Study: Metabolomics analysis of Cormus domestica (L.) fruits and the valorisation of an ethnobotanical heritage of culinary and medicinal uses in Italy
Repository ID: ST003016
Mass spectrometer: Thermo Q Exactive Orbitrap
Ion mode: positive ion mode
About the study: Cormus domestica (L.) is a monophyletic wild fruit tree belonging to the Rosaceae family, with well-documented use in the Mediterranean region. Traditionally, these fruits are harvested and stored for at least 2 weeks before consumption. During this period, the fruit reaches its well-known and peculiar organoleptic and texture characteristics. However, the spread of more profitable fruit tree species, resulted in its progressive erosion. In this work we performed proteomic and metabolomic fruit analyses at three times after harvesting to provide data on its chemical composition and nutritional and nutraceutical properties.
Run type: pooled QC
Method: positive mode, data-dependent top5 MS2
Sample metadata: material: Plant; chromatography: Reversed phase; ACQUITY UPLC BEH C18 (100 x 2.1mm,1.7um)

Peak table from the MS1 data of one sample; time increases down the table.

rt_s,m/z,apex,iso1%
32,321.0789,6.1e6,-
32,290.0755,4.3e6,-
32,127.0349,2.8e6,-
32,191.0547,2.5e6,-
32,191.0912,2.4e6,-
32,173.0447,2.1e6,-
32,343.1231,1.6e6,-
32,231.0262,1.5e6,-
32,250.1282,1.5e6,-
32,291.0687,1.3e6,-
32,395.1155,1.2e6,-
32,200.0552,7.9e5,-
32,215.0914,7.3e5,-
33,125.0232,6.7e6,-
33,119.0701,5.2e6,-
33,335.0946,2.8e6,-
33,212.1125,2.5e6,-
33,388.1809,2.3e6,-
33,395.0791,1.9e6,-
33,245.1282,1.6e6,-
33,211.1438,1.2e6,-
33,83.0126,9.6e5,-
34,131.0337,3.4e6,-
34,316.1234,2.4e6,-
34,173.0809,2.2e6,-
34,256.1387,2.0e6,-
34,172.9845,1.8e6,-
34,117.0227,1.7e6,-
34,368.0032,1.6e6,-
34,119.0337,1.5e6,-
34,256.1023,1.5e6,-
34,196.0814,1.5e6,-
34,148.0424,1.4e6,-
34,197.1283,1.3e6,-
34,344.1548,1.3e6,-
34,173.0415,9.2e5,-
34,481.1161,8.3e5,-
34,170.0419,6.9e5,-
34,189.0391,6.3e5,-
34,152.0550,5.0e6,-
34,124.0392,4.9e6,-
34,135.0285,4.0e6,-
34,330.1391,3.4e6,-
34,321.9615,3.3e6,-
34,174.1122,2.3e6,-
34,141.0180,2.1e6,-
34,240.1074,2.1e6,-
34,71.0126,2.1e6,-
34,492.1918,1.5e6,-
34,176.1279,1.3e6,-
34,117.0180,1.3e6,-
34,244.0337,1.2e6,-
34,177.0229,1.2e6,-
34,340.1234,1.2e6,-
34,287.0752,1.2e6,-
34,99.0075,9.4e5,-
34,226.0917,8.1e5,-
34,239.1486,6.6e5,-
35,245.0629,4.6e6,-
35,238.0918,3.8e6,-
35,159.0285,2.9e6,-
35,268.1388,2.4e6,-
35,107.0701,2.3e6,-
35,293.0083,2.3e6,-
35,240.1438,2.2e6,-
35,154.0020,2.1e6,-
35,155.0337,1.9e6,-
35,322.9698,1.6e6,-
35,306.9970,1.6e6,-
35,300.1286,1.4e6,-
35,127.0432,1.3e6,-
35,312.9667,1.2e6,-
35,277.9717,1.1e6,-
35,231.0472,1.0e6,-
35,328.1597,9.7e5,-
35,324.9697,9.0e5,-
35,662.2134,9.0e5,-
35,174.1310,7.8e5,-
35,330.9634,7.3e5,-
35,162.0395,5.8e5,-
35,112.0392,5.5e5,-
36,238.1282,3.5e6,-
36,497.1472,3.2e6,18
36,270.1544,1.1e6,-
36,379.9667,1.1e6,-
36,312.1286,9.8e5,-
36,218.9810,7.6e5,-
36,298.1129,6.7e5,-
36,234.9534,5.5e5,-
37,129.0521,6.7e6,-
37,283.2630,1.9e6,-
37,314.1806,8.6e5,-
37,127.0750,8.1e5,-
37,340.1600,8.0e5,-
37,183.0049,7.7e5,-
37,147.0438,5.7e5,-
38,152.0471,1.6e6,-
38,372.1132,1.1e6,-
38,342.1755,6.5e5,-
38,326.1806,1.6e6,-
